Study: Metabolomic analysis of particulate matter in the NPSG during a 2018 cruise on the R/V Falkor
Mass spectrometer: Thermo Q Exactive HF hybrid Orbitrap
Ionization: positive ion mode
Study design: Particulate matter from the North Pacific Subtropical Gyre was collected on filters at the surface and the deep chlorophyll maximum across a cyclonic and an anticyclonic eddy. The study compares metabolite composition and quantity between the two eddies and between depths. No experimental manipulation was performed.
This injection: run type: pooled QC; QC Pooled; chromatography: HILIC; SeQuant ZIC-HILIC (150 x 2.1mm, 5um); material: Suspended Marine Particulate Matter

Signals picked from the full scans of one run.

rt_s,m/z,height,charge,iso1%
1200,416.871,3.3e5,-,-
1200,214.939,2.8e5,-,-
1200,254.914,1.2e5,-,-
1200,310.906,1.1e5,-,-
1200,564.792,8.5e4,-,-
1200,177.976,6.1e4,-,-
1201,160.965,2.9e5,-,-
1201,418.868,9.5e4,-,-
1201,269.136,9.3e4,-,-
1201,141.001,6.7e4,-,-
1202,215.093,2.0e5,-,-
1202,227.971,1.2e5,-,-
1202,376.878,1.1e5,-,-
1202,128.817,9.3e4,-,-
1202,227.293,8.5e4,-,-
1202,95.049,7.5e4,-,-
1203,254.932,2.3e5,-,-
1203,311.146,8.4e4,-,-
1204,98.097,6.9e4,-,-
1204,81.045,6.8e4,-,-
1205,341.157,1.1e5,-,-
1205,90.092,8.6e4,-,-
1205,186.912,7.7e4,-,-
1206,334.865,3.3e5,-,-
1206,90.526,1.6e5,-,-
1206,213.939,1.0e5,-,-
1206,91.543,8.3e4,-,-
1207,588.807,1.3e5,-,-
1207,630.776,1.0e5,-,-
1207,99.532,8.2e4,-,-
1207,110.060,6.7e4,-,-
1207,454.843,2.0e5,-,-
1207,334.898,1.9e5,-,-
1207,103.051,1.6e5,-,-
1207,226.905,1.4e5,-,-
1207,227.296,1.3e5,-,-
1207,253.917,1.2e5,-,-
1207,148.967,1.1e5,-,-
1207,506.875,9.9e4,-,-
1208,211.094,1.1e5,-,-
1208,237.110,6.9e4,-,-
1209,418.847,1.5e5,-,-
1209,524.812,1.2e5,-,-
1209,294.874,1.2e5,-,-
1209,188.948,1.1e5,-,-
1209,80.948,9.5e4,-,-
1209,615.799,9.2e4,-,-
1209,212.033,9.2e4,-,-
1209,385.183,7.2e4,-,-
1209,163.996,6.1e4,-,-
1210,294.952,2.5e5,-,-
1210,128.876,1.4e5,-,-
1210,122.547,1.3e5,-,-
1211,637.782,3.0e5,-,-
1211,885.296,1.1e5,-,-
1212,100.112,8.1e4,-,-
1213,129.031,2.8e5,-,-
1213,438.865,2.6e5,-,-
1213,393.864,1.4e5,-,-
1213,60.056,1.2e5,-,-
1213,271.115,1.0e5,-,-
1214,266.929,3.0e5,-,-
1214,442.863,2.9e5,-,-
1214,329.157,1.2e5,-,-
1214,478.340,1.2e5,-,-
1214,113.071,1.1e5,-,-
1214,125.082,1.0e5,-,-
1214,283.115,1.0e5,-,-
1214,748.331,9.8e4,-,-
1215,762.764,1.6e5,-,-
1215,116.071,1.5e5,-,-
1215,467.847,1.3e5,-,-
1215,141.091,1.2e5,-,-
1215,761.792,1.2e5,-,-
1215,582.338,1.2e5,-,-
1215,863.816,1.0e5,-,-
1215,84.964,1.0e5,-,-
1215,777.794,9.0e4,-,-
1215,123.117,8.1e4,-,-
1215,233.992,7.9e4,-,-
1215,360.896,1.1e5,-,-
1215,253.932,1.1e5,-,-
1215,317.916,8.8e4,-,-
1216,571.810,2.6e5,-,-
1216,488.831,2.0e5,-,-
1216,550.811,1.3e5,-,-
1216,294.913,1.0e5,-,-
1216,743.749,9.3e4,-,-
1216,116.107,6.9e4,-,-
1217,638.778,2.2e5,-,-
1217,823.295,1.8e5,-,-
1218,229.950,1.6e5,-,-
1218,85.077,1.4e5,-,-
1218,542.317,1.4e5,-,-
1219,91.543,1.6e5,-,-
1219,118.035,1.0e5,-,-
1219,708.312,1.0e5,-,-
1220,571.346,1.3e5,-,-
1220,99.056,1.2e5,-,-
1220,267.121,9.7e4,-,-
